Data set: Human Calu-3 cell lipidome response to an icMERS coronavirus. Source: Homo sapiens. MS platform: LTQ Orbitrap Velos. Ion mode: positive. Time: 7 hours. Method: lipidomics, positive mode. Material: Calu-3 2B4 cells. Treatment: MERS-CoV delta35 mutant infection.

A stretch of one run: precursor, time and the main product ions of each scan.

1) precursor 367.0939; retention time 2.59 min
|Mass|rel_int|
|---:|---:|
|349.196|546|
|339.996|793|
|331.267|46|
|323.178|139|
|321.357|46|
|309.067|999|
|307.677|81|
|306.877|61|
|305.244|48|
|302.925|69|
|286.883|53|
|261.226|56|
|215.176|210|
|207.172|66|
|203.003|34|
|201.011|84|
|164.829|55|
|136.996|77|
|95.035|58|

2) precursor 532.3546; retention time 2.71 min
|Mass|rel_int|
|---:|---:|
|532.355|51|
|488.301|82|
|487.297|309|
|432.238|190|
|431.235|841|
|376.175|175|
|375.172|999|
|319.109|48|

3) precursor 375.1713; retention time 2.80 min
|Mass|rel_int|
|---:|---:|
|375.172|566|
|319.109|999|
|263.047|455|

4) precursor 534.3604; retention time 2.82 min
|Mass|rel_int|
|---:|---:|
|534.359|48|
|489.303|385|
|488.299|77|
|488.119|27|
|433.240|999|
|432.238|393|
|431.236|56|
|377.178|914|
|376.175|737|
|375.172|149|
|319.099|46|
|192.784|24|
|133.095|28|
|103.082|26|

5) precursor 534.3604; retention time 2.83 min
|Mass|rel_int|
|---:|---:|
|489.371|999|
|488.413|627|
|487.505|81|
|433.293|251|
|432.310|207|
|431.328|40|
|376.283|22|

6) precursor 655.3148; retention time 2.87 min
|Mass|rel_int|
|---:|---:|
|655.315|317|
|599.253|999|
|543.190|952|
|487.128|105|
|369.182|427|
|313.120|238|
|283.109|85|
|231.078|23|
|227.047|24|
|181.026|73|

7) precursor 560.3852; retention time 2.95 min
|Mass|rel_int|
|---:|---:|
|552.037|186|
|548.769|76|
|543.394|382|
|542.316|257|
|525.404|83|
|516.480|34|
|515.375|999|
|498.431|22|
|497.367|261|
|495.454|36|
|487.395|145|
|479.522|170|
|478.372|22|
|470.468|27|
|465.276|32|
|455.398|37|
|453.264|39|
|451.410|42|
|431.449|34|
|419.302|45|
|411.310|28|
|396.775|44|
|391.154|29|
|367.250|46|
|355.329|27|
|283.288|24|
|213.041|41|
|122.923|36|

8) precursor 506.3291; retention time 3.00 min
|Mass|rel_int|
|---:|---:|
|489.303|314|
|443.241|29|
|433.240|845|
|432.236|232|
|404.352|22|
|387.168|58|
|377.178|999|
|376.175|572|
|375.172|117|
|321.117|50|
|320.111|50|
|170.953|22|
|133.086|26|
|131.072|22|
|113.060|29|
|99.044|28|

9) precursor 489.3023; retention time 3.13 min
|Mass|rel_int|
|---:|---:|
|480.803|40|
|444.291|26|
|433.272|999|
|432.303|327|
|431.365|40|
|377.181|151|
|376.201|84|
|375.173|24|

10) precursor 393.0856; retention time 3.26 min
|Mass|rel_int|
|---:|---:|
|384.785|378|
|376.308|68|
|375.357|198|
|374.186|40|
|361.212|38|
|359.188|40|
|347.326|39|
|337.008|999|
|335.364|66|
|333.271|114|
|331.281|45|
|327.247|139|
|319.336|52|
|311.145|397|
|305.336|50|
|281.240|43|
|276.308|66|
|263.210|42|
|261.091|137|
|249.135|44|
|245.050|92|
|229.055|72|
|210.994|74|
|167.119|40|
|151.082|45|
|149.009|50|
|140.056|82|
|113.066|35|

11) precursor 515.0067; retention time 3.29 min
|Mass|rel_int|
|---:|---:|
|268.999|486|
|186.995|999|
|104.992|324|

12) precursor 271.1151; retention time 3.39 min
|Mass|rel_int|
|---:|---:|
|271.114|999|
|234.915|56|
|199.132|76|
|197.078|506|
|190.070|52|
|176.814|45|
|137.057|63|
|128.953|389|
|123.041|180|

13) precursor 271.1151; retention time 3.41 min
|Mass|rel_int|
|---:|---:|
|254.301|304|
|253.289|313|
|239.134|54|
|229.201|167|
|225.274|248|
|224.133|68|
|221.170|109|
|218.229|121|
|213.178|61|
|197.164|999|
|187.069|124|
|179.121|200|
|171.083|96|
|167.123|106|
|149.036|37|
|137.088|261|
|123.018|106|
|113.062|150|

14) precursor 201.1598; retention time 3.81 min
|Mass|rel_int|
|---:|---:|
|184.156|219|
|183.098|563|
|171.072|999|
|168.157|165|
|166.057|36|
|157.099|113|
|156.147|367|
|155.166|58|
|153.086|109|
|145.111|26|
|138.033|414|
|128.850|23|
|128.072|56|
|123.149|99|
|102.058|96|
|100.047|57|
|82.101|41|
|74.094|569|
|58.062|48|

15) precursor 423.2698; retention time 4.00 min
|Mass|rel_int|
|---:|---:|
|414.812|224|
|406.223|79|
|405.369|999|
|398.834|222|
|373.365|100|
|366.988|103|
|365.188|211|
|358.248|112|
|349.273|131|
|346.928|89|
|335.366|129|
|329.109|74|
|326.807|150|
|295.196|111|
|294.207|93|
|292.037|175|
|273.125|65|
|257.999|74|
|251.173|64|
|246.024|123|
|242.066|85|
|215.049|120|
|210.055|219|
|205.058|169|
|155.113|249|
|141.164|149|
|127.106|98|
|99.954|111|

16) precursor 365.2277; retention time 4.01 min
|Mass|rel_int|
|---:|---:|
|341.671|268|
|245.725|293|
|174.149|999|
|174.137|191|
|148.852|210|
|135.159|279|

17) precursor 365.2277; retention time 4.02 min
|Mass|rel_int|
|---:|---:|
|347.291|999|
|322.036|211|
|321.095|410|
|319.215|263|
|307.121|56|
|305.225|190|
|302.207|320|
|295.173|133|
|291.188|120|
|289.217|210|
|277.075|153|
|263.212|257|
|262.238|79|
|257.157|171|
|251.086|83|
|244.166|207|
|235.049|56|
|232.126|492|
|225.906|153|
|220.916|70|
|196.250|75|
|194.087|317|
|193.182|563|
|174.100|630|
|166.029|154|
|133.978|110|
|123.835|109|
|116.053|362|

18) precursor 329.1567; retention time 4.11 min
|Mass|rel_int|
|---:|---:|
|312.345|136|
|311.343|183|
|269.242|138|
|255.122|999|
|253.145|144|
|251.087|127|
|239.022|33|
|237.220|33|
|225.082|20|
|211.171|41|
|209.162|25|
|197.057|467|
|195.138|119|
|183.128|208|
|181.059|138|
|177.046|25|
|139.016|50|
|138.023|49|
|136.945|239|
|125.050|23|
|122.943|115|

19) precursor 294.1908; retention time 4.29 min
|Mass|rel_int|
|---:|---:|
|277.244|999|
|276.270|720|
|259.300|199|
|249.251|43|
|241.266|72|
|237.236|31|
|236.089|126|
|231.172|287|
|220.256|86|
|210.200|74|
|196.250|36|
|184.096|95|
|181.054|73|
|173.188|21|
|171.106|23|
|170.136|189|
|143.116|22|
|141.111|21|
|139.030|29|
|131.081|77|
|123.061|132|
|121.053|30|
|101.074|40|
|99.050|29|
|97.075|21|

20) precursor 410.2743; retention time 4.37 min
|Mass|rel_int|
|---:|---:|
|393.244|123|
|392.353|887|
|365.193|197|
|352.314|325|
|347.153|999|
|329.167|821|
|325.109|128|
|321.323|295|
|319.204|138|
|313.173|318|
|295.198|401|
|278.306|140|
|215.067|228|
|205.167|120|
|181.195|159|
|171.041|117|
|165.166|120|
|157.067|332|
|141.035|423|
|139.022|126|
|129.101|147|
|123.000|440|
|115.124|139|
|113.029|323|
|111.090|183|
|99.068|336|
|97.103|541|
|95.049|283|

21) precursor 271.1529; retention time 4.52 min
|Mass|rel_int|
|---:|---:|
|254.169|87|
|253.224|715|
|239.138|270|
|228.973|68|
|228.057|100|
|226.105|52|
|225.231|248|
|213.161|67|
|211.120|284|
|199.162|260|
|197.069|999|
|183.076|228|
|171.098|362|
|165.057|141|
|155.027|81|
|152.990|56|
|147.154|101|
|140.030|61|
|139.046|850|
|137.038|60|
|125.049|69|
|112.936|551|
|111.048|169|
|102.107|66|
|101.006|122|
|98.980|86|
|97.067|119|
|83.006|78|

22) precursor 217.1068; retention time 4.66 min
|Mass|rel_int|
|---:|---:|
|200.119|895|
|199.227|999|
|189.149|121|
|185.115|29|
|182.191|97|
|176.070|37|
|175.157|80|
|173.046|885|
|170.071|34|
|161.130|105|
|159.010|33|
|156.951|26|
|154.977|842|
|129.094|133|
|111.111|113|
|89.046|34|
|87.023|21|
|83.065|40|
|55.040|28|

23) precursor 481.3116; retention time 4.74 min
|Mass|rel_int|
|---:|---:|
|473.343|86|
|472.347|90|
|463.406|206|
|462.347|63|
|442.753|98|
|436.206|95|
|423.240|795|
|421.273|83|
|405.289|999|
|404.134|59|
|396.347|46|
|387.147|386|
|385.380|49|
|369.178|307|
|367.295|57|
|353.292|74|
|237.115|70|
|234.129|64|
|215.067|149|
|195.022|46|
|192.106|48|
|181.099|45|
|177.131|88|
|157.017|263|
|140.932|82|
|123.013|55|
|121.064|61|
|99.013|62|

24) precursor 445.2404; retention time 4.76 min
|Mass|rel_int|
|---:|---:|
|436.333|35|
|429.152|925|
|427.256|92|
|410.452|27|
|385.276|426|
|382.348|55|
|371.237|999|
|353.339|42|
|327.246|106|
|325.323|82|
|319.191|30|
|313.266|489|
|311.267|463|
|297.233|71|
|277.308|29|
|255.173|126|
|253.967|28|
|253.113|413|
|239.183|180|
|237.195|41|
|209.133|43|
|197.132|154|
|195.090|572|
|183.125|94|
|181.090|147|
|140.019|68|
|137.031|126|
|123.067|51|

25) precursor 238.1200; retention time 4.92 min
|Mass|rel_int|
|---:|---:|
|221.152|367|
|220.125|199|
|203.121|77|
|185.158|22|
|180.004|259|
|161.084|62|
|156.071|999|

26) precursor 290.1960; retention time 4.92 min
|Mass|rel_int|
|---:|---:|
|273.185|999|
|272.201|56|
|255.174|184|
|245.190|89|
|237.163|52|
|231.171|25|
|227.180|48|
|217.160|22|
|189.128|23|
|175.111|41|
|170.117|91|
|163.112|28|
|161.096|61|
|157.102|23|
|152.107|27|
|149.096|31|
|147.080|37|
|145.101|27|
|143.084|21|
|133.101|22|
|128.954|45|

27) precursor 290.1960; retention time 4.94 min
|Mass|rel_int|
|---:|---:|
|273.193|999|
|272.223|221|
|255.234|125|
|245.045|88|
|237.181|29|
|227.080|85|
|171.154|111|
|170.036|90|
|169.094|27|
|127.037|46|

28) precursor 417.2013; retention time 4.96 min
|Mass|rel_int|
|---:|---:|
|399.238|999|
|385.326|185|
|382.173|70|
|373.301|99|
|372.362|248|
|371.373|92|
|369.352|153|
|360.991|108|
|359.158|93|
|357.247|276|
|356.199|93|
|353.102|116|
|350.061|65|
|345.318|120|
|332.271|390|
|329.265|156|
|319.166|183|
|308.254|140|
|295.336|115|
|281.023|76|
|259.196|82|
|254.256|140|
|251.117|66|
|225.090|77|
|213.114|86|
|170.073|76|
|139.041|65|
|110.023|120|

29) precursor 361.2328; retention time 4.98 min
|Mass|rel_int|
|---:|---:|
|352.942|150|
|344.259|710|
|343.297|999|
|325.162|154|
|316.206|424|
|299.164|117|
|297.270|82|
|291.241|117|
|279.002|147|
|269.208|137|
|266.968|87|
|265.227|119|
|261.064|93|
|260.071|99|
|253.130|586|
|252.200|588|
|251.108|158|
|247.747|206|
|238.987|170|
|220.174|188|
|201.862|317|
|196.100|152|
|190.031|170|
|186.125|284|
|183.020|91|
|174.227|116|
|116.993|81|
|97.040|260|

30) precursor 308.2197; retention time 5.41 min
|Mass|rel_int|
|---:|---:|
|291.239|934|
|290.232|999|
|273.319|193|
|262.291|39|
|255.234|90|
|249.247|29|
|248.228|43|
|236.226|24|
|224.221|28|
|220.257|20|
|197.187|23|
|179.135|27|
|170.212|56|
|159.148|24|
|142.083|30|

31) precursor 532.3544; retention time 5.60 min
|Mass|rel_int|
|---:|---:|
|532.355|50|
|487.296|304|
|431.234|844|
|375.172|999|
|319.109|42|

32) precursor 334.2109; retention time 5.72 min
|Mass|rel_int|
|---:|---:|
|317.289|362|
|316.120|999|
|314.339|36|
|302.314|84|
|299.290|116|
|298.353|22|
|293.052|50|
|290.260|54|
|289.209|54|
|251.042|70|
|250.083|22|
|239.178|73|
|231.090|38|
|219.162|51|
|215.139|52|
|187.105|182|
|171.097|133|
|169.111|166|
|166.994|36|
|148.910|24|
|112.996|82|

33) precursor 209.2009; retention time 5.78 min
|Mass|rel_int|
|---:|---:|
|192.179|94|
|191.129|999|
|182.018|29|
|173.164|38|
|167.104|79|
|165.039|27|
|163.185|219|
|153.001|99|
|151.136|217|
|149.052|309|
|135.093|117|
|133.092|139|
|121.111|83|
|113.058|22|
|109.121|63|
|107.055|25|
|97.080|61|

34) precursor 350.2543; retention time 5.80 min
|Mass|rel_int|
|---:|---:|
|333.265|329|
|332.273|659|
|319.396|90|
|308.692|42|
|305.241|38|
|304.330|58|
|295.236|41|
|293.010|55|
|292.289|999|
|290.292|38|
|289.175|37|
|287.204|43|
|280.228|39|
|278.333|40|
|263.206|33|
|251.281|95|
|239.269|37|
|224.266|88|
|220.241|232|
|204.179|57|
|203.026|82|
|195.094|43|
|194.167|51|
|156.093|35|
|143.010|49|
|141.183|39|
|123.062|61|
|97.093|41|

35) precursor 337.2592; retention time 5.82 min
|Mass|rel_int|
|---:|---:|
|337.254|350|
|292.202|999|

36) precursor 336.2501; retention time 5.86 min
|Mass|rel_int|
|---:|---:|
|319.300|210|
|318.310|999|
|308.305|26|
|305.196|34|
|304.312|37|
|302.229|61|
|289.244|40|
|280.061|36|
|278.345|123|
|275.300|69|
|273.854|48|
|273.212|255|
|262.246|149|
|252.197|84|
|241.209|124|
|239.189|72|
|237.186|89|
|196.120|28|
|179.164|27|
|167.098|108|
|166.082|25|
|143.189|26|
|137.117|84|
|125.067|88|
|123.107|73|
|101.006|37|
|98.975|174|
|85.056|89|

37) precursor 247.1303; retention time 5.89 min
|Mass|rel_int|
|---:|---:|
|230.178|166|
|229.110|999|
|223.122|24|
|219.109|552|
|217.269|171|
|215.116|39|
|205.921|64|
|205.070|113|
|203.151|90|
|201.158|234|
|190.945|193|
|189.138|256|
|187.167|261|
|175.092|36|
|173.819|42|
|173.139|76|
|168.937|68|
|163.061|22|
|161.180|62|
|159.068|33|
|158.173|33|
|150.930|167|
|149.029|179|
|135.035|51|
|131.157|29|
|124.920|93|
|124.035|174|
|123.086|117|

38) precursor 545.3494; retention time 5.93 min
|Mass|rel_int|
|---:|---:|
|528.432|807|
|527.386|999|
|517.196|279|
|515.540|184|
|500.966|199|
|488.206|273|
|487.397|322|
|485.461|659|
|471.399|502|
|469.379|185|
|439.122|205|
|429.313|832|
|428.434|189|
|413.316|419|
|407.363|203|
|383.256|528|
|369.352|304|
|313.196|189|
|300.285|539|
|284.278|415|
|277.233|216|
|253.189|204|
|241.128|191|
|237.160|239|
|195.189|601|
|129.926|241|
|128.933|197|
|123.056|199|

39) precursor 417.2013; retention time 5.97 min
|Mass|rel_int|
|---:|---:|
|400.404|454|
|399.326|999|
|385.281|145|
|379.356|106|
|373.176|83|
|372.306|812|
|371.412|150|
|367.753|232|
|359.354|228|
|357.094|104|
|355.971|136|
|354.158|159|
|340.361|168|
|332.028|442|
|329.310|309|
|319.198|78|
|288.317|89|
|269.097|115|
|249.166|123|
|247.167|206|
|239.012|74|
|237.098|138|
|223.169|129|
|185.234|240|
|171.084|122|
|135.153|89|
|132.989|385|
|125.044|87|

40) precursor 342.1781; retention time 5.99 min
|Mass|rel_int|
|---:|---:|
|325.281|695|
|324.314|999|
|311.686|71|
|297.302|503|
|296.363|81|
|294.274|197|
|283.268|113|
|281.140|77|
|279.241|161|
|272.270|131|
|262.215|78|
|261.276|189|
|250.176|61|
|246.190|66|
|244.183|72|
|234.170|146|
|226.268|115|
|225.246|73|
|223.091|94|
|220.124|119|
|211.174|58|
|205.210|64|
|197.082|44|
|195.165|157|
|175.182|103|
|131.085|75|
|100.071|140|
|92.005|110|

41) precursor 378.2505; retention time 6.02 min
|Mass|rel_int|
|---:|---:|
|360.228|999|
|332.234|46|
|292.202|386|
|277.154|29|

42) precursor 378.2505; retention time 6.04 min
|Mass|rel_int|
|---:|---:|
|361.281|226|
|360.262|965|
|349.318|23|
|333.273|35|
|315.318|67|
|304.178|44|
|292.203|999|
|239.194|27|
|99.062|21|

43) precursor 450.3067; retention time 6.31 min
|Mass|rel_int|
|---:|---:|
|434.092|31|
|433.319|41|
|432.417|166|
|405.318|36|
|394.114|999|
|393.099|167|
|392.403|461|
|391.403|81|
|387.381|49|
|369.239|40|
|318.189|27|
|292.225|21|
|281.173|22|
|278.333|24|
|181.107|23|

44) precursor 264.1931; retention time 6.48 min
|Mass|rel_int|
|---:|---:|
|248.036|28|
|247.121|999|
|246.102|653|
|240.922|22|
|236.098|85|
|233.127|55|
|232.187|135|
|229.098|134|
|222.860|101|
|218.168|45|
|211.085|34|
|204.229|51|
|203.143|32|
|193.014|28|
|190.136|142|
|188.106|23|
|187.109|53|
|166.145|64|
|156.133|32|
|151.894|26|
|149.951|68|
|149.132|158|
|144.114|24|
|122.945|22|
|122.061|22|
|114.147|62|
|112.093|32|

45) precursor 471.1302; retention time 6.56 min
|Mass|rel_int|
|---:|---:|
|462.874|100|
|454.489|386|
|453.441|999|
|452.326|315|
|443.202|72|
|436.369|127|
|425.290|323|
|414.443|113|
|412.421|119|
|395.100|83|
|394.419|121|
|393.410|160|
|390.369|68|
|379.294|106|
|355.291|112|
|353.381|256|
|342.346|83|
|329.049|73|
|318.357|63|
|311.211|82|
|299.323|86|
|287.332|69|
|280.203|123|
|264.309|99|
|249.261|90|
|225.226|71|
|195.018|167|
|180.044|70|

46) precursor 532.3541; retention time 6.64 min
|Mass|rel_int|
|---:|---:|
|532.354|58|
|487.296|292|
|431.234|861|
|375.172|999|
|319.109|33|

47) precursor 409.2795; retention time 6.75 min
|Mass|rel_int|
|---:|---:|
|391.263|432|
|364.250|470|
|362.241|795|
|351.212|451|
|309.062|372|
|293.206|439|
|292.203|520|
|291.195|336|
|162.076|418|
|140.142|388|
|128.953|999|

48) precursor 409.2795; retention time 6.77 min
|Mass|rel_int|
|---:|---:|
|392.359|999|
|391.385|684|
|377.223|97|
|373.439|105|
|367.095|52|
|365.378|61|
|364.281|206|
|363.303|81|
|362.209|50|
|351.253|212|
|349.234|160|
|335.296|111|
|327.084|65|
|324.299|84|
|321.329|122|
|314.136|52|
|309.212|150|
|293.243|604|
|291.235|83|
|277.187|101|
|271.215|89|
|253.116|253|
|249.194|56|
|224.108|59|
|209.112|68|
|199.097|58|
|173.113|88|
|169.976|52|

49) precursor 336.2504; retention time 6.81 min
|Mass|rel_int|
|---:|---:|
|321.224|30|
|319.331|387|
|318.214|999|
|308.291|28|
|306.263|39|
|300.259|46|
|294.285|32|
|290.299|38|
|278.293|121|
|273.221|37|
|252.168|111|
|245.230|42|
|225.046|28|
|218.243|58|
|194.035|27|
|164.937|30|

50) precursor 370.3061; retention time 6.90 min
|Mass|rel_int|
|---:|---:|
|355.219|115|
|354.223|91|
|353.360|303|
|352.224|647|
|335.376|202|
|334.312|999|
|329.327|79|
|327.388|139|
|326.275|641|
|325.262|225|
|313.227|183|
|307.288|270|
|294.296|108|
|293.303|108|
|288.047|177|
|286.227|115|
|285.298|84|
|272.098|87|
|256.229|60|
|255.285|66|
|251.276|63|
|239.236|152|
|229.273|58|
|205.117|63|
|196.184|113|
|177.177|69|
|123.108|62|
|88.056|61|

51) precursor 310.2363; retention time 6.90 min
|Mass|rel_int|
|---:|---:|
|310.235|999|
|293.211|338|
|292.227|47|
|275.200|249|
|274.214|9|
|265.217|21|
|257.190|31|
|250.177|19|
|247.205|44|
|239.179|9|
|229.195|17|
|202.923|7|
|177.128|12|
|163.112|11|
|161.133|12|
|145.100|11|
|139.076|8|
|137.094|9|
|135.116|8|
|133.102|13|
|128.953|15|
|127.112|8|
|125.097|13|
|121.101|11|
|109.101|9|
